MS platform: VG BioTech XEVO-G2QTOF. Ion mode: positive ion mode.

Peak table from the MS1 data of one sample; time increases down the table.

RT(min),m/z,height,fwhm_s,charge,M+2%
0.55,140.998,1.3e2,2,-,-
0.56,142.967,1.3e2,3,-,-
0.57,156.962,1.8e2,6,-,-
0.58,133.949,1.3e2,2,-,-
0.58,223.063,1.3e2,3,-,-
0.59,171.992,1.4e2,6,-,-
0.59,303.888,1.4e2,2,-,-
0.59,147.929,2.1e2,7,-,-
0.60,130.005,1.6e2,6,-,-
0.60,157.999,3.1e2,2,-,-
0.60,130.008,2.3e2,7,-,-
0.60,96.961,2.2e2,9,-,-
0.61,145.927,2.1e2,4,-,-
0.61,113.967,1.9e2,3,-,-
0.61,154.965,1.4e2,1,-,-
0.62,118.942,3.8e2,4,-,-
0.62,107.950,2.3e2,11,-,-
0.66,163.940,3.8e2,3,-,-
0.66,159.969,2.6e2,5,-,-
0.66,117.934,2.6e2,11,-,-
0.66,161.968,1.6e2,5,-,-
0.66,142.958,1.4e2,5,-,-
0.67,159.962,1.8e2,2,-,-
0.67,156.966,1.6e2,4,-,-
0.68,97.968,1.9e2,4,-,-
0.68,163.943,2.1e2,2,-,-
0.68,184.991,1.7e2,5,-,-
0.69,163.937,3.1e2,2,-,-
0.72,157.014,3.4e2,3,-,-
0.72,94.545,1.8e2,5,-,-
0.74,95.043,2.1e2,3,-,-
0.88,160.091,3.3e2,6,-,-
0.92,200.031,1.5e2,12,-,-
0.93,115.037,2.8e2,12,-,-
0.93,134.080,1.8e2,6,-,-
0.95,143.034,3.8e2,4,-,-
0.95,204.088,3.8e2,4,-,-
0.95,109.027,3.6e2,10,-,-
0.95,144.103,3.4e2,8,-,-
0.95,276.118,2.6e2,9,-,-
